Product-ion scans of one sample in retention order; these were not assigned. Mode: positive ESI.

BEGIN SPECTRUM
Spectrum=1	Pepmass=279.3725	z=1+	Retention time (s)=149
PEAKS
149.1329   100%,
187.1480   4%,
201.1797   6%,
205.1135   58%,
211.1797   1%,
219.1779   49%,
223.1696   2%,
233.1803   3%,
249.9611   2%,
255.9295   2%,
261.1993   13%
END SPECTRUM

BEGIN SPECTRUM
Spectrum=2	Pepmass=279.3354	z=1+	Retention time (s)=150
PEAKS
149.1573   100%,
165.1166   2%,
167.0857   2%,
179.2108   3%,
201.1299   12%,
205.1038   29%,
219.1017   56%,
220.0858   3%,
223.0540   2%,
232.2106   2%,
251.2436   2%,
261.1510   9%
END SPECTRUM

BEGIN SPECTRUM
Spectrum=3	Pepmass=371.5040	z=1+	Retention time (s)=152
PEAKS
129.1738   100%,
136.9919   7%,
147.1362   59%,
180.1173   1%,
191.1786   7%,
209.2357   7%,
215.0233   3%,
230.9198   1%,
241.2658   24%,
259.2352   41%,
263.1660   6%,
307.0232   1%,
315.1525   2%,
315.3529   1%,
325.0623   6%,
336.1611   5%,
348.1487   2%,
353.2015   3%,
354.0614   2%,
354.3363   5%
END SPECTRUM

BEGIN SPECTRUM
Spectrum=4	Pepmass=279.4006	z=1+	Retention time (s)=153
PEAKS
149.1090   100%,
152.0879   4%,
159.0388   3%,
166.9612   2%,
173.2049   3%,
190.9918   1%,
201.0958   16%,
203.0948   6%,
205.1805   58%,
206.1483   3%,
215.0402   2%,
215.2231   1%,
219.1591   80%,
223.1785   1%,
233.2193   6%,
237.1795   3%,
243.1481   5%,
250.3046   1%,
261.1804   12%
END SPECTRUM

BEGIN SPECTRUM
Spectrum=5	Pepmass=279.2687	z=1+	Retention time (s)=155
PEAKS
145.1796   3%,
149.0959   100%,
158.1477   3%,
173.1733   3%,
187.2346   3%,
189.2420   6%,
195.0850   2%,
199.2417   3%,
201.0623   9%,
204.8310   9%,
205.1614   22%,
217.2069   2%,
219.1360   71%,
221.1166   2%,
222.2109   4%,
223.1368   8%,
228.1656   5%,
233.2421   5%,
243.1319   6%,
261.1997   10%
END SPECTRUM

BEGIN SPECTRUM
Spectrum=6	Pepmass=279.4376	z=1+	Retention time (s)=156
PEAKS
149.1164   100%,
167.0347   5%,
191.0552   1%,
201.1966   8%,
204.7621   3%,
205.1410   55%,
219.1110   83%,
220.1794   2%,
223.1373   4%,
233.2419   4%,
243.1786   1%,
255.9609   2%,
261.1607   6%
END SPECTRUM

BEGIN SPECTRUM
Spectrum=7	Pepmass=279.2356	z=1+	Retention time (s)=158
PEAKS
149.1268   100%,
183.2308   5%,
191.0820   7%,
201.1414   10%,
205.1270   50%,
211.1483   3%,
217.1369   2%,
219.1202   74%,
223.2011   2%,
261.2729   3%
END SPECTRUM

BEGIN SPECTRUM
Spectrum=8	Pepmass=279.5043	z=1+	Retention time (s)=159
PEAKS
149.1277   100%,
159.0784   3%,
177.1790   2%,
191.1141   8%,
201.0797   13%,
204.8515   16%,
205.1318   32%,
219.1431   66%,
221.1790   3%,
223.1767   10%,
225.1796   2%,
234.9608   2%,
237.1485   4%,
238.0544   2%,
261.0462   2%,
261.2632   3%
END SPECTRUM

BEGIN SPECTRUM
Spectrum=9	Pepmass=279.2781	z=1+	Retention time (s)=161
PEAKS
113.1170   2%,
149.1219   92%,
161.2108   2%,
167.0831   4%,
169.1931   3%,
187.1482   3%,
201.0743   14%,
205.1308   49%,
219.0950   100%,
223.2379   5%,
231.2106   3%,
237.1795   2%,
243.0543   1%,
246.1802   3%,
260.3048   2%,
261.2192   6%
END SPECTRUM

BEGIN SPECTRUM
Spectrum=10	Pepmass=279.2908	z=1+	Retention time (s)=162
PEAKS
133.1480   4%,
149.1006   100%,
167.1689   2%,
179.1795   2%,
190.8144   5%,
191.1299   3%,
195.2104   2%,
201.0880   17%,
205.1111   38%,
205.1893   4%,
215.1111   2%,
219.1333   84%,
223.1718   7%,
228.2735   2%,
233.1472   3%,
235.1794   2%,
243.2108   4%,
261.1966   11%,
262.1167   2%
END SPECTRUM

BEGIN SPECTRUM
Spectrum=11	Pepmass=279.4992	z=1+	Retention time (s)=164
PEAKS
149.1061   100%,
167.0858   1%,
173.0821   3%,
191.1743   3%,
201.1905   9%,
202.0858   3%,
205.1492   65%,
209.2109   2%,
215.2101   2%,
219.1207   51%,
220.1102   2%,
223.2305   2%,
237.1798   2%,
243.1041   3%,
261.1750   10%
END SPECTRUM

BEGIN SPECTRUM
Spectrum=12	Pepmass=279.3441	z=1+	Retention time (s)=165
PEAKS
149.1064   100%,
158.9921   1%,
167.1033   8%,
201.1353   9%,
204.1481   7%,
205.1294   66%,
207.1796   3%,
215.0856   7%,
219.1099   48%,
219.2648   5%,
223.0858   6%,
261.2897   4%,
263.2726   2%
END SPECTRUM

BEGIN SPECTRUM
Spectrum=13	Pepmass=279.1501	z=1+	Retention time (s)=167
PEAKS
149.1427   100%,
153.1801   1%,
159.0229   1%,
179.0859   1%,
191.0646   3%,
201.2145   10%,
205.1023   34%,
217.0236   1%,
219.1188   79%,
251.2106   2%,
261.1734   9%,
263.0858   2%
END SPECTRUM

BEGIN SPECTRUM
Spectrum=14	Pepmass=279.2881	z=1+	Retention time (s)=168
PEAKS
149.0746   100%,
167.0930   4%,
171.8675   1%,
187.1795   3%,
191.1614   5%,
201.0798   7%,
205.0847   41%,
218.1784   1%,
219.1337   65%,
223.0852   2%,
233.1864   4%,
238.0858   3%,
242.2418   4%,
261.1939   7%
END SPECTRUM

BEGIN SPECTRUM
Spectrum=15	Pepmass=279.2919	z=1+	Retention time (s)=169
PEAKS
149.1353   100%,
175.1794   4%,
177.1795   6%,
187.1167   4%,
190.7785   1%,
191.1123   4%,
201.1261   18%,
205.1619   53%,
217.2095   1%,
219.1394   82%,
222.9919   1%,
260.0231   4%,
261.1718   11%
END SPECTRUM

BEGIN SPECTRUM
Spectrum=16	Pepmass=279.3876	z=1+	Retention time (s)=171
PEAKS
149.1116   100%,
191.0248   2%,
201.1415   20%,
205.1591   29%,
219.0978   86%,
220.1169   3%,
223.2276   2%,
233.0625   2%,
233.2884   1%,
236.1485   1%,
243.1001   3%,
258.0855   2%,
261.2078   5%
END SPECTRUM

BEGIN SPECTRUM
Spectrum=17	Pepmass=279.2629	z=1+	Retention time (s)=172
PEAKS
149.1293   100%,
167.1166   3%,
178.1170   2%,
179.1473   3%,
180.1790   2%,
200.9646   7%,
204.8117   4%,
205.1624   35%,
219.1328   56%,
222.9607   2%,
223.2466   2%,
235.0452   4%,
260.2108   2%,
261.2052   6%
END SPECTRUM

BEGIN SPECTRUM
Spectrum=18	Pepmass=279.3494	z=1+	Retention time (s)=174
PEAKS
95.1067   3%,
149.1232   100%,
167.1463   1%,
187.1482   3%,
191.0859   2%,
197.0978   3%,
200.9337   2%,
201.2090   3%,
205.1248   50%,
215.2421   2%,
219.1263   52%,
221.1792   2%,
223.1653   4%,
233.0355   5%,
235.1072   3%,
243.2129   1%,
251.0862   2%
END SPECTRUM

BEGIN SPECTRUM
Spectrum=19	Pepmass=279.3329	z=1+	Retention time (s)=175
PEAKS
149.1027   100%,
201.1308   13%,
205.1002   31%,
218.1795   1%,
219.1113   53%,
223.1395   2%,
233.1238   2%,
243.1131   1%,
251.0542   2%,
261.0894   2%
END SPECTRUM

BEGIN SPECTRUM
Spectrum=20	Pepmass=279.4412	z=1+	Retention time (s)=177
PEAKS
149.1186   93%,
151.1790   2%,
159.1481   3%,
167.1027   2%,
173.0547   2%,
179.1248   5%,
201.1084   19%,
202.0546   1%,
205.1146   77%,
219.1293   100%,
223.1206   6%,
233.2734   3%,
261.1636   4%
END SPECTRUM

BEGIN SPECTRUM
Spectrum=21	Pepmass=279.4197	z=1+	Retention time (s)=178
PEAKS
93.1167   1%,
149.1153   100%,
159.0854   2%,
165.2106   1%,
190.9887   4%,
191.1763   2%,
199.1793   1%,
200.2418   1%,
201.1238   15%,
205.1167   35%,
219.1250   58%,
220.0855   1%,
243.2419   1%,
261.3241   2%
END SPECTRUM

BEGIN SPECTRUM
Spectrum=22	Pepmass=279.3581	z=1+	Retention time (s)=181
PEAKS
149.1516   100%,
167.1256   2%,
173.1795   3%,
197.1170   2%,
201.1358   14%,
204.8728   9%,
205.1815   31%,
206.9604   2%,
219.1173   36%,
233.2105   2%,
237.1795   3%,
243.1791   1%,
261.1545   4%
END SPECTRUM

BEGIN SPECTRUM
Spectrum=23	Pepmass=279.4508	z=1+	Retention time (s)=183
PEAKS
149.1154   100%,
173.1294   5%,
187.2419   4%,
191.1895   5%,
199.1481   1%,
201.1635   14%,
203.2421   2%,
205.1184   59%,
215.2732   3%,
219.0930   79%,
223.0887   1%,
233.2911   2%,
262.0857   2%
END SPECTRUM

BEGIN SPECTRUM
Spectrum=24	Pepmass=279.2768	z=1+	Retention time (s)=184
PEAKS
149.1106   100%,
158.1795   1%,
191.2034   3%,
197.1796   2%,
201.2028   8%,
204.0345   1%,
204.2233   1%,
205.1420   36%,
215.1219   2%,
219.1274   51%,
223.2419   2%,
261.1177   6%
END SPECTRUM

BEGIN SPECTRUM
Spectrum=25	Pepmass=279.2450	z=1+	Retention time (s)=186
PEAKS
149.1141   100%,
173.1905   2%,
201.2590   3%,
204.8187   9%,
205.1214   42%,
219.1152   47%,
243.1259   3%,
260.2425   2%,
261.1683   4%
END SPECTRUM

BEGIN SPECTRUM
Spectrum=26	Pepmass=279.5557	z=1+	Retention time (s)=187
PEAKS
143.1482   3%,
149.1151   100%,
167.0981   6%,
201.0615   20%,
205.1292   57%,
219.1232   62%,
223.1113   3%,
233.0926   1%
END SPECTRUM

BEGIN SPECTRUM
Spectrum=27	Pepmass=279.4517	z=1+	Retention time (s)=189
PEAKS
149.1433   100%,
161.1476   1%,
167.1171   3%,
173.2108   3%,
187.1482   2%,
191.1929   4%,
201.0388   4%,
205.1727   75%,
209.0897   3%,
219.0823   72%,
223.1497   5%,
251.3044   1%
END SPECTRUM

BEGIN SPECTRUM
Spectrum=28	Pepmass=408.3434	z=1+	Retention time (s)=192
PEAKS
119.1503   4%,
165.1053   4%,
175.2138   44%,
197.1794   1%,
206.2108   1%,
211.2407   8%,
217.1795   2%,
234.0862   4%,
243.1701   9%,
247.0235   3%,
249.1480   1%,
261.1794   1%,
275.2403   1%,
319.3358   2%,
331.2669   4%,
337.2057   4%,
346.2111   3%,
349.2229   2%,
354.8184   10%,
355.2755   100%,
372.7364   2%,
373.2367   11%,
373.9917   2%,
390.3207   4%
END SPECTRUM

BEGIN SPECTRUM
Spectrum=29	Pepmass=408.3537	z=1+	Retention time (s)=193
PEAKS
133.1554   5%,
175.1844   59%,
189.1171   2%,
192.9354   5%,
201.1786   7%,
204.2104   1%,
211.1543   5%,
215.1811   1%,
217.2420   2%,
243.1372   4%,
243.2554   1%,
261.1529   15%,
283.2106   2%,
301.1923   4%,
331.1916   5%,
347.1483   3%,
349.2727   2%,
351.9916   2%,
354.6622   2%,
355.2921   100%,
373.2857   9%,
389.4296   4%,
391.2750   5%
END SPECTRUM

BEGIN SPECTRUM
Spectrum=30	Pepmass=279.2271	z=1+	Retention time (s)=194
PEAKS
149.1117   100%,
167.0858   4%,
191.1788   1%,
197.1174   1%,
201.0366   15%,
204.7757   8%,
205.1400   58%,
219.1374   54%,
223.1173   1%,
232.1173   3%,
234.0231   2%
END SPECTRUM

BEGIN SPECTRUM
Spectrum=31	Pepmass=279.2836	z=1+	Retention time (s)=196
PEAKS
149.1268   100%,
159.0858   4%,
201.1011   16%,
205.0730   37%,
205.2343   6%,
219.1163   53%,
222.2108   1%,
224.2107   3%,
225.0546   2%,
236.2413   1%,
243.1172   1%
END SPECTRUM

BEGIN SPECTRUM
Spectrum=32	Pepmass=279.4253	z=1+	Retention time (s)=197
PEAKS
149.0937   100%,
173.0545   2%,
191.2410   2%,
198.9606   1%,
201.1417   6%,
202.1794   5%,
204.0891   3%,
205.1721   56%,
205.9928   2%,
219.1254   42%,
223.2419   1%,
231.2106   4%,
243.2007   1%,
247.2419   8%,
261.2179   3%
END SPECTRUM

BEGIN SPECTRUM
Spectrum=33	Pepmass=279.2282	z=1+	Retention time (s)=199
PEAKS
149.1302   87%,
164.0234   2%,
165.0859   2%,
189.1214   1%,
201.1105   8%,
205.0922   51%,
219.1316   100%,
223.1190   4%
END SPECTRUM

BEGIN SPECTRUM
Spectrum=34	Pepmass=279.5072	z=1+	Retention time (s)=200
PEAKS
149.0934   86%,
167.0864   6%,
174.0868   2%,
191.0877   7%,
201.1377   12%,
205.1372   55%,
217.1482   3%,
219.1189   100%,
220.1067   7%,
223.1142   5%,
261.1798   1%
END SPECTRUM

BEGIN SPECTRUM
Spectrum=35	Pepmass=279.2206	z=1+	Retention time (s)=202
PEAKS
149.1405   100%,
153.1484   4%,
173.1172   3%,
201.1438   8%,
201.2499   1%,
205.1565   43%,
219.0918   65%,
223.1303   3%,
235.2735   1%,
261.2094   6%
END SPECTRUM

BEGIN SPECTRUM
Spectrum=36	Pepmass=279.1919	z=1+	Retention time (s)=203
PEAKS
147.0853   1%,
149.1334   100%,
167.2173   2%,
173.2108   2%,
191.0905   3%,
201.0832   7%,
205.1320   37%,
207.1169   1%,
219.1390   82%,
243.2732   1%,
246.1172   3%,
261.2294   3%
END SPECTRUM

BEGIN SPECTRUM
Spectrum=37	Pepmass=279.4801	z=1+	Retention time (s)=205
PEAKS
149.1046   100%,
167.0615   5%,
173.1703   3%,
201.2008   15%,
205.0973   62%,
215.1733   6%,
219.1730   93%,
223.1389   3%,
233.1302   4%,
243.2012   7%,
261.2512   6%
END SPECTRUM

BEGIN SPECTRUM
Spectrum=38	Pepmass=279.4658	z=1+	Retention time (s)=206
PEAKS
119.1481   1%,
149.1082   100%,
175.0547   2%,
183.1793   4%,
191.0088   2%,
201.0874   7%,
202.0854   1%,
205.1178   68%,
215.1500   6%,
219.0741   36%,
221.2732   6%,
223.2107   3%,
233.2880   3%,
243.2106   6%,
261.2340   8%
END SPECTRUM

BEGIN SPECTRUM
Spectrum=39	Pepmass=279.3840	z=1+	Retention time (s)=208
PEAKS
149.0969   100%,
151.1480   2%,
191.1804   3%,
197.2004   5%,
201.0789   8%,
204.1812   2%,
205.1115   52%,
215.1087   6%,
219.1062   83%,
231.1483   2%,
233.1747   2%,
237.1181   1%,
243.2361   5%,
261.2464   7%
END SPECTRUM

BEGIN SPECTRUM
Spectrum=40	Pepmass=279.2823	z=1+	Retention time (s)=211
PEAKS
141.1312   1%,
149.1400   100%,
161.1784   1%,
167.1812   4%,
187.1514   3%,
191.1270   10%,
201.1587   15%,
203.2420   4%,
205.1351   44%,
219.1461   61%,
223.1664   6%,
225.1808   4%,
233.1695   15%,
237.1796   4%,
243.1737   12%,
247.1797   1%,
260.2106   2%,
261.1752   17%
END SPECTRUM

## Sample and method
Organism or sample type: Chlosyne lacinia
This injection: extract: methanol:water 7:3; material: feces; method: positive mode, ion trap
Data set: C.lacinia e T. diversifolia
Repository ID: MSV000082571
